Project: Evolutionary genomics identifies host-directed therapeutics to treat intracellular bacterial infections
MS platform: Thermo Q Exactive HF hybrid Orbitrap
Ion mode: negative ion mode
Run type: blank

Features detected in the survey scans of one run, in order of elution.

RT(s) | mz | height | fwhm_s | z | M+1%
386 | 92.9200 | 7.8e4 | 18 | - | -
386 | 366.7837 | 5.4e4 | 21 | - | -
387 | 128.8780 | 2.3e5 | 71 | - | -
387 | 140.9860 | 2.1e5 | 4 | - | -
387 | 248.8871 | 9.1e4 | 47 | - | -
387 | 335.8911 | 9.2e4 | 30 | - | -
387 | 174.8648 | 9.0e4 | 22 | - | -
387 | 138.9068 | 8.8e4 | 71 | - | -
387 | 160.8346 | 8.5e4 | 5 | - | -
387 | 196.8944 | 8.4e4 | 28 | - | -
387 | 162.8309 | 7.8e4 | 12 | - | -
387 | 398.7944 | 6.0e4 | 20 | - | -
387 | 164.8749 | 4.8e4 | 9 | - | -
388 | 191.8551 | 3.7e5 | 18 | - | -
388 | 141.8679 | 3.6e5 | 18 | - | -
388 | 160.8798 | 1.7e5 | 5 | - | -
388 | 160.8346 | 9.8e4 | 7 | - | -
388 | 162.8326 | 8.7e4 | 2 | - | -
388 | 113.0072 | 5.2e4 | 9 | - | -
388 | 175.0014 | 6.0e4 | 22 | - | -
389 | 214.8799 | 2.7e5 | 17 | - | -
389 | 238.8583 | 7.6e4 | 18 | - | -
389 | 408.8232 | 7.0e4 | 16 | - | -
389 | 168.8362 | 5.1e4 | 16 | - | -
389 | 240.8553 | 5.1e4 | 19 | - | -
389 | 168.8754 | 4.9e4 | 16 | - | -
389 | 180.8996 | 6.1e5 | 107 | - | -
389 | 140.9860 | 2.3e5 | 12 | - | -
389 | 182.8965 | 2.2e5 | 106 | - | -
389 | 326.9036 | 6.2e4 | 8 | - | -
389 | 385.8735 | 5.2e4 | 11 | - | -
389 | 178.9041 | 4.7e4 | 49 | - | -
390 | 321.9037 | 7.4e4 | 18 | - | -
390 | 173.0041 | 1.5e5 | 50 | - | -
391 | 91.0002 | 8.2e4 | 4 | - | -
391 | 160.8041 | 1.7e5 | 3 | - | -
391 | 162.8002 | 1.6e5 | 3 | - | -
391 | 187.8133 | 5.2e4 | 13 | - | -
391 | 164.9569 | 6.1e4 | 15 | - | -
392 | 187.9092 | 4.7e4 | 3 | - | -
392 | 91.0200 | 2.3e5 | 3 | - | -
392 | 190.8584 | 5.7e4 | 18 | - | -
393 | 104.9538 | 7.0e4 | 13 | - | -
393 | 316.8745 | 4.6e4 | 15 | - | -
393 | 172.8678 | 4.7e5 | 63 | - | -
393 | 136.8630 | 2.5e5 | 122 | - | -
393 | 138.9068 | 7.1e4 | 5 | - | -
393 | 89.0245 | 5.7e5 | 2 | - | -
393 | 185.8656 | 2.4e5 | 18 | - | -
394 | 186.8655 | 7.5e4 | 22 | - | -
394 | 102.9568 | 1.7e5 | 34 | - | -
395 | 359.8774 | 6.9e4 | 18 | - | -
395 | 315.8333 | 4.9e5 | 8 | 1 | 11
395 | 126.8809 | 3.9e5 | 28 | - | -
395 | 357.8805 | 9.2e4 | 18 | - | -
395 | 306.7725 | 5.4e4 | 6 | - | -
396 | 134.8651 | 6.4e5 | 122 | - | -
396 | 162.8758 | 2.4e5 | 4 | - | -
396 | 160.8346 | 1.4e5 | 6 | - | -
396 | 319.8272 | 6.9e4 | 15 | - | -
396 | 232.8536 | 6.2e4 | 4 | - | -
396 | 298.8695 | 5.4e4 | 4 | - | -
396 | 308.7696 | 4.9e4 | 4 | - | -
396 | 234.8507 | 4.9e4 | 4 | - | -
396 | 162.8493 | 5.5e4 | 4 | - | -
397 | 259.8963 | 5.3e4 | 4 | - | -
397 | 197.7953 | 1.1e5 | 5 | - | -
397 | 222.8422 | 9.9e4 | 5 | - | -
397 | 224.8394 | 5.5e4 | 5 | - | -
397 | 162.8003 | 2.7e5 | 9 | - | -
397 | 265.8508 | 2.2e5 | 6 | - | -
397 | 162.8471 | 1.4e5 | 8 | - | -
397 | 220.7976 | 8.8e4 | 5 | - | -
398 | 160.8483 | 1.6e5 | 7 | - | -
398 | 267.8480 | 1.3e5 | 7 | - | -
398 | 161.0455 | 8.9e4 | 8 | - | -
398 | 121.9439 | 7.7e4 | 7 | - | -
398 | 439.6838 | 1.0e5 | 3 | - | -
398 | 255.7488 | 8.1e4 | 3 | - | -
398 | 469.7122 | 8.0e4 | 2 | - | -
398 | 164.8764 | 7.6e4 | 6 | - | -
398 | 346.6707 | 6.1e4 | 5 | - | -
398 | 239.8518 | 5.1e4 | 4 | - | -
399 | 90.9878 | 2.7e5 | 12 | - | -
399 | 212.8868 | 9.3e4 | 8 | - | -
399 | 111.0199 | 8.6e4 | 68 | - | -
399 | 441.6811 | 8.3e4 | 4 | - | -
399 | 214.8842 | 6.3e4 | 7 | - | -
399 | 443.6784 | 6.1e4 | 2 | - | -
399 | 154.9281 | 3.6e5 | 9 | - | -
399 | 119.9469 | 2.0e5 | 10 | - | -
399 | 165.8364 | 1.5e5 | 9 | - | -
399 | 218.8007 | 6.5e4 | 5 | - | -
399 | 348.6681 | 5.0e4 | 4 | - | -
399 | 285.0001 | 9.1e4 | 8 | - | -
399 | 164.7970 | 8.0e4 | 9 | - | -
399 | 272.8425 | 5.2e4 | 6 | - | -
400 | 161.8423 | 5.8e5 | 10 | - | -
400 | 152.8835 | 2.5e5 | 8 | - | -
400 | 150.8866 | 2.1e5 | 8 | - | -
400 | 156.9251 | 1.2e5 | 8 | - | -
400 | 177.9130 | 7.9e4 | 5 | - | -
400 | 123.9019 | 5.3e4 | 9 | - | -
400 | 210.8421 | 8.0e4 | 7 | - | -
400 | 164.8736 | 7.3e4 | 8 | - | -
400 | 128.9991 | 7.1e4 | 7 | - | -
400 | 208.8451 | 6.1e4 | 6 | - | -
400 | 130.9961 | 5.5e4 | 6 | - | -
401 | 116.0038 | 1.9e5 | 5 | - | -
401 | 110.8989 | 1.2e5 | 8 | - | -
401 | 184.9855 | 1.1e5 | 6 | - | -
401 | 118.0008 | 1.1e5 | 5 | - | -
401 | 505.9881 | 6.3e4 | 4 | - | -
401 | 177.0338 | 5.9e4 | 5 | - | -
401 | 260.8158 | 2.4e5 | 4 | - | -
401 | 159.8451 | 2.2e5 | 6 | - | -
401 | 134.9433 | 1.8e5 | 5 | - | -
401 | 78.9590 | 1.3e5 | 4 | - | -
401 | 223.8999 | 1.1e5 | 8 | - | -
401 | 257.8929 | 8.9e4 | 8 | - | -
401 | 304.0643 | 7.7e4 | 3 | - | -
401 | 162.8505 | 5.3e4 | 8 | - | -
402 | 132.9462 | 5.2e5 | 3 | - | -
402 | 197.8568 | 4.4e5 | 4 | - | -
402 | 195.8592 | 3.7e5 | 4 | - | -
402 | 96.9221 | 3.2e5 | 6 | - | -
402 | 80.9748 | 3.0e5 | 7 | - | -
402 | 108.9018 | 2.5e5 | 6 | - | -
402 | 168.8321 | 1.6e5 | 5 | - | -
402 | 170.8330 | 8.9e4 | 7 | - | -
402 | 114.9835 | 8.1e4 | 4 | - | -
402 | 74.9399 | 4.7e4 | 2 | - | -
402 | 70.9460 | 3.0e5 | 5 | - | -
402 | 72.9431 | 2.4e5 | 4 | - | -
402 | 82.9719 | 1.3e5 | 6 | - | -
402 | 285.8140 | 9.3e4 | 8 | - | -
402 | 220.8530 | 8.4e4 | 7 | - | -
402 | 172.8305 | 5.0e4 | 4 | - | -
402 | 221.9028 | 3.5e5 | 8 | - | -
402 | 173.8425 | 2.2e5 | 5 | - | -
402 | 183.8343 | 2.2e5 | 7 | - | -
402 | 257.7422 | 1.2e5 | 4 | - | -
402 | 124.0403 | 9.0e4 | 29 | - | -
402 | 154.8806 | 8.9e4 | 7 | - | -
402 | 213.8717 | 7.0e4 | 8 | - | -
402 | 208.8369 | 6.6e4 | 5 | - | -
403 | 164.8393 | 6.3e5 | 2 | 1 | 11
403 | 161.8497 | 2.3e5 | 6 | - | -
403 | 191.0196 | 1.0e5 | 7 | - | -
403 | 178.8336 | 1.0e5 | 3 | - | -
403 | 283.8171 | 7.7e4 | 8 | - | -
403 | 259.8238 | 7.6e4 | 2 | - | -
403 | 63.9570 | 7.0e4 | 12 | - | -
403 | 179.8403 | 6.1e5 | 7 | - | -
403 | 203.7989 | 4.3e5 | 7 | - | -
403 | 125.8730 | 3.1e5 | 7 | - | -
403 | 127.8700 | 2.7e5 | 6 | - | -
403 | 203.8441 | 2.3e5 | 5 | - | -
403 | 163.8467 | 2.2e5 | 4 | - | -
403 | 202.8023 | 1.4e5 | 5 | - | -
403 | 170.8479 | 1.1e5 | 4 | - | -
403 | 211.8739 | 1.1e5 | 6 | - | -
403 | 177.8447 | 8.7e4 | 7 | - | -
403 | 177.8366 | 8.6e4 | 4 | - | -
403 | 90.0277 | 8.2e4 | 5 | - | -
403 | 201.7493 | 6.9e4 | 7 | - | -
403 | 426.0224 | 6.6e4 | 10 | - | -
403 | 159.8601 | 5.1e4 | 5 | - | -
404 | 181.8374 | 5.6e5 | 7 | - | -
404 | 157.8626 | 5.0e5 | 5 | - | -
404 | 154.8687 | 4.0e5 | 5 | - | -
404 | 156.8656 | 3.1e5 | 5 | - | -
404 | 151.8740 | 1.9e5 | 5 | - | -
404 | 413.6499 | 1.8e5 | 2 | - | -
404 | 211.8308 | 1.4e5 | 5 | - | -
404 | 411.6527 | 1.3e5 | 2 | - | -
404 | 158.8626 | 5.2e4 | 3 | - | -
404 | 175.8396 | 2.7e5 | 4 | - | -
404 | 138.8814 | 1.3e5 | 4 | - | -
404 | 415.6468 | 1.0e5 | 2 | - | -
404 | 182.8711 | 5.7e5 | 4 | - | -
404 | 439.6842 | 4.2e5 | 3 | - | -
404 | 215.8684 | 4.0e5 | 5 | - | -
404 | 184.8683 | 2.8e5 | 5 | - | -
404 | 217.8654 | 2.8e5 | 5 | - | -
404 | 437.6874 | 1.6e5 | 3 | - | -
404 | 467.7154 | 1.5e5 | 3 | - | -
404 | 469.7125 | 1.5e5 | 3 | - | -
404 | 196.8947 | 1.2e5 | 8 | - | -
404 | 445.6750 | 1.1e5 | 2 | - | -
404 | 164.8973 | 1.0e5 | 5 | - | -
404 | 440.6605 | 8.4e4 | 2 | - | -
404 | 186.8655 | 8.3e4 | 5 | - | -
404 | 123.0086 | 6.8e4 | 6 | - | -
404 | 183.8713 | 6.6e4 | 4 | - | -
404 | 172.0072 | 4.8e4 | 10 | - | -
404 | 121.9438 | 4.6e4 | 3 | - | -
405 | 441.6812 | 4.9e5 | 3 | - | -
405 | 119.9074 | 3.5e5 | 7 | - | -
405 | 443.6780 | 3.3e5 | 3 | - | -
405 | 197.7538 | 2.8e5 | 4 | - | -
405 | 195.7578 | 2.2e5 | 3 | - | -
405 | 121.9045 | 1.4e5 | 4 | - | -
405 | 199.7501 | 1.3e5 | 3 | - | -
405 | 255.8957 | 9.5e4 | 4 | - | -
405 | 63.9560 | 9.1e4 | 13 | - | -
405 | 140.8784 | 8.9e4 | 3 | - | -
405 | 438.6640 | 8.6e4 | 2 | - | -
405 | 184.8763 | 5.1e4 | 13 | - | -
405 | 254.8528 | 4.8e4 | 4 | - | -
405 | 253.8267 | 6.2e5 | 4 | - | -
405 | 261.8131 | 5.1e5 | 8 | - | -
405 | 165.8943 | 3.1e5 | 5 | - | -
405 | 174.8869 | 2.2e5 | 5 | - | -
405 | 234.8505 | 1.4e5 | 4 | - | -
405 | 192.9000 | 1.2e5 | 5 | - | -
405 | 255.8998 | 1.2e5 | 7 | - | -
405 | 269.8449 | 1.1e5 | 4 | - | -
405 | 64.4552 | 1.0e5 | 4 | - | -
405 | 295.7361 | 9.7e4 | 4 | - | -
405 | 179.8921 | 9.3e4 | 5 | - | -
405 | 64.4562 | 7.3e4 | 13 | - | -
405 | 137.0243 | 6.1e4 | 4 | - | -
405 | 225.8972 | 5.4e4 | 6 | - | -
406 | 299.8660 | 6.3e5 | 5 | 1 | 7
406 | 221.8422 | 4.3e5 | 5 | - | -
406 | 267.8479 | 4.2e5 | 5 | - | -
406 | 261.8923 | 4.1e5 | 5 | - | -
406 | 170.8707 | 2.6e5 | 4 | - | -
406 | 90.9881 | 2.5e5 | 3 | - | -
406 | 279.7670 | 1.9e5 | 5 | - | -
406 | 126.8808 | 1.7e5 | 3 | - | -
406 | 172.8676 | 1.4e5 | 5 | - | -
406 | 223.8392 | 9.6e4 | 3 | - | -
406 | 176.8840 | 8.9e4 | 4 | - | -
406 | 222.8421 | 8.3e4 | 3 | - | -
406 | 222.8499 | 7.8e4 | 4 | - | -
406 | 241.8486 | 7.1e4 | 3 | - | -
406 | 169.8634 | 7.0e4 | 6 | - | -
406 | 189.8577 | 5.5e4 | 4 | - | -
406 | 118.8995 | 5.2e4 | 5 | - | -
406 | 166.8657 | 4.8e4 | 3 | - | -
406 | 144.9269 | 4.7e4 | 3 | - | -
406 | 128.8812 | 4.6e4 | 2 | - | -
406 | 297.8690 | 6.3e5 | 5 | - | -
406 | 265.8508 | 5.5e5 | 5 | - | -
406 | 169.8339 | 3.4e5 | 4 | - | -
406 | 171.8313 | 1.4e5 | 4 | - | -
406 | 239.8517 | 6.3e4 | 4 | - | -
406 | 138.9069 | 6.1e4 | 2 | - | -
406 | 173.8286 | 4.8e4 | 3 | - | -
406 | 208.8250 | 4.8e4 | 3 | - | -
407 | 263.8893 | 2.8e5 | 5 | - | -
407 | 180.8995 | 2.8e5 | 5 | - | -
407 | 167.8366 | 2.5e5 | 4 | - | -
407 | 232.8536 | 2.0e5 | 4 | - | -
407 | 277.7700 | 1.9e5 | 5 | - | -
407 | 357.8804 | 1.6e5 | 5 | - | -
407 | 319.8270 | 1.6e5 | 4 | - | -
407 | 297.7332 | 1.4e5 | 4 | - | -
407 | 235.8277 | 9.3e4 | 5 | - | -
407 | 182.8964 | 9.1e4 | 4 | - | -
407 | 275.8796 | 8.5e4 | 5 | - | -
407 | 362.7793 | 6.0e4 | 3 | - | -
407 | 319.7707 | 5.7e4 | 4 | - | -
407 | 241.7934 | 1.2e5 | 4 | - | -
407 | 136.9097 | 1.1e5 | 4 | - | -
407 | 256.8461 | 1.1e5 | 6 | - | -
407 | 144.8902 | 8.4e4 | 3 | - | -
407 | 243.7904 | 8.0e4 | 3 | - | -
407 | 313.8377 | 7.7e4 | 4 | - | -
407 | 196.8770 | 6.9e4 | 4 | - | -
407 | 281.7641 | 5.4e4 | 4 | - | -
407 | 263.8552 | 4.8e4 | 3 | - | -
407 | 100.9272 | 9.8e4 | 2 | - | -
407 | 214.8592 | 7.8e4 | 7 | - | -
408 | 91.0199 | 2.6e5 | 6 | - | -
408 | 214.8796 | 1.8e5 | 7 | - | -
408 | 144.9546 | 1.7e5 | 4 | - | -
408 | 116.9511 | 1.5e5 | 6 | - | -
408 | 137.8980 | 7.8e4 | 5 | - | -
408 | 265.8864 | 6.6e4 | 5 | - | -
408 | 101.9241 | 5.9e4 | 7 | - | -
408 | 200.8510 | 5.6e4 | 5 | - | -
408 | 215.8766 | 4.3e5 | 7 | - | -
408 | 200.8587 | 3.2e5 | 5 | - | -
408 | 199.8509 | 2.0e5 | 6 | - | -
408 | 234.8198 | 2.0e5 | 4 | 1 | 24
408 | 294.8309 | 1.4e5 | 5 | 1 | 24
408 | 244.8486 | 1.3e5 | 5 | - | -
408 | 359.8773 | 1.2e5 | 5 | - | -
408 | 97.9313 | 1.1e5 | 10 | - | -
408 | 321.9035 | 9.0e4 | 5 | - | -
408 | 312.8360 | 8.1e4 | 3 | - | -
408 | 327.8593 | 7.2e4 | 4 | - | -
408 | 159.9391 | 7.1e4 | 8 | - | -
408 | 211.8853 | 6.5e4 | 5 | - | -
408 | 238.9127 | 6.2e4 | 7 | - | -
408 | 212.9108 | 6.2e4 | 8 | - | -
408 | 161.9354 | 5.7e4 | 4 | - | -
408 | 334.8918 | 5.0e4 | 3 | - | -
408 | 276.9916 | 5.0e4 | 5 | - | -
408 | 257.9239 | 4.8e4 | 5 | - | -
409 | 325.8622 | 1.7e5 | 5 | - | -
409 | 217.8540 | 1.7e5 | 6 | - | -
409 | 354.0442 | 1.3e5 | 3 | - | -
409 | 276.1012 | 1.0e5 | 3 | - | -
409 | 161.9135 | 9.9e4 | 7 | - | -
409 | 335.9120 | 8.6e4 | 4 | - | -
409 | 135.9024 | 7.7e4 | 6 | - | -
409 | 162.9311 | 6.9e4 | 7 | - | -
409 | 344.0154 | 6.7e4 | 3 | - | -
409 | 218.8525 | 6.0e4 | 4 | - | -
409 | 213.0783 | 5.0e4 | 11 | - | -
409 | 316.7789 | 4.8e4 | 5 | - | -
409 | 208.1139 | 1.6e5 | 4 | - | -
409 | 316.0037 | 1.1e5 | 4 | 1 | 33
409 | 142.9816 | 9.0e4 | 11 | - | -
409 | 335.8911 | 7.5e4 | 5 | - | -
409 | 201.8580 | 6.7e4 | 9 | - | -
409 | 356.0449 | 5.5e4 | 3 | - | -
409 | 257.8565 | 5.1e4 | 6 | - | -
409 | 152.0022 | 5.0e4 | 5 | - | -
409 | 277.8283 | 5.0e4 | 4 | - | -
409 | 142.9289 | 6.6e5 | 7 | - | -
409 | 114.9340 | 4.7e5 | 11 | - | -
409 | 117.9190 | 3.6e5 | 7 | - | -
409 | 146.9215 | 3.3e5 | 8 | 1 | 19
409 | 216.0786 | 3.3e5 | 4 | - | -
409 | 177.9030 | 2.7e5 | 8 | - | -
409 | 160.9354 | 2.5e5 | 7 | - | -
409 | 189.9210 | 2.4e5 | 8 | - | -
409 | 273.8910 | 2.1e5 | 6 | - | -
409 | 195.9057 | 1.7e5 | 6 | - | -
409 | 308.0235 | 1.2e5 | 4 | - | -
409 | 133.9235 | 1.0e5 | 6 | - | -
409 | 192.9112 | 7.3e4 | 5 | - | -
409 | 229.9372 | 7.3e4 | 5 | - | -
409 | 268.0877 | 7.0e4 | 3 | - | -
409 | 171.9317 | 6.5e4 | 7 | - | -
409 | 196.9026 | 6.1e4 | 5 | - | -
409 | 229.8740 | 5.7e4 | 6 | - | -
409 | 184.9158 | 5.5e4 | 7 | - | -
409 | 310.0221 | 4.7e4 | 2 | - | -
409 | 178.9031 | 4.7e4 | 5 | - | -
410 | 318.0521 | 2.4e5 | 4 | - | -
410 | 187.9417 | 1.7e5 | 5 | - | -
410 | 292.0755 | 1.3e5 | 3 | - | -
410 | 320.0524 | 1.0e5 | 4 | - | -
410 | 238.9785 | 9.4e4 | 3 | - | -
410 | 255.9268 | 9.4e4 | 7 | - | -
410 | 282.0466 | 7.7e4 | 3 | - | -
410 | 130.9925 | 7.3e4 | 8 | - | -
410 | 132.9001 | 2.3e5 | 6 | - | -
410 | 255.0444 | 1.1e5 | 3 | - | -
410 | 291.0212 | 1.0e5 | 3 | - | -
410 | 168.8361 | 4.8e4 | 4 | - | -
411 | 135.8946 | 5.2e5 | 5 | - | -
411 | 137.8917 | 1.6e5 | 7 | - | -
411 | 138.8899 | 6.6e4 | 7 | - | -
411 | 202.9289 | 5.5e4 | 5 | - | -
411 | 124.9913 | 5.3e4 | 3 | - | -
411 | 322.0479 | 5.2e4 | 3 | - | -
411 | 113.9262 | 6.1e5 | 8 | - | -
411 | 232.9315 | 1.4e5 | 4 | - | -
411 | 402.0137 | 5.5e4 | 3 | - | -
411 | 233.9300 | 5.3e4 | 3 | - | -
411 | 118.9267 | 2.6e5 | 10 | - | -
412 | 102.9319 | 4.1e5 | 7 | - | -
412 | 172.1218 | 3.6e5 | 4 | 1 | 11
412 | 129.9362 | 2.3e5 | 24 | - | -
412 | 117.9250 | 1.1e5 | 7 | - | -
412 | 174.9260 | 1.1e5 | 11 | - | -
412 | 272.0470 | 9.1e4 | 3 | - | -
412 | 272.8201 | 2.4e5 | 4 | - | -
412 | 190.8610 | 1.6e5 | 10 | - | -
412 | 115.9157 | 1.0e5 | 5 | - | -
412 | 180.9729 | 4.6e4 | 6 | - | -
413 | 120.9276 | 1.2e5 | 5 | - | -
413 | 200.8898 | 2.6e5 | 6 | - | -
413 | 212.9208 | 1.6e5 | 4 | - | -
413 | 145.9496 | 1.1e5 | 4 | - | -
414 | 296.8822 | 3.6e5 | 3 | - | -
414 | 118.9306 | 3.5e5 | 6 | - | -
414 | 358.8511 | 1.3e5 | 5 | - | -
414 | 298.8800 | 8.8e4 | 3 | - | -
414 | 364.8696 | 6.0e4 | 4 | - | -
414 | 444.8127 | 5.7e4 | 4 | - | -
414 | 284.8511 | 5.1e4 | 5 | - | -
414 | 196.9469 | 5.1e4 | 6 | - | -
414 | 464.8049 | 1.0e5 | 3 | - | -
414 | 370.8146 | 9.9e4 | 4 | - | -
414 | 360.8512 | 9.5e4 | 5 | - | -
414 | 368.8126 | 8.1e4 | 5 | - | -
414 | 442.8126 | 6.4e4 | 4 | - | -
414 | 380.8438 | 2.2e5 | 3 | - | -
414 | 286.8535 | 1.4e5 | 4 | - | -
414 | 280.9082 | 6.3e4 | 6 | - | -
414 | 548.7663 | 4.7e4 | 2 | - | -
414 | 432.7834 | 4.6e4 | 3 | - | -
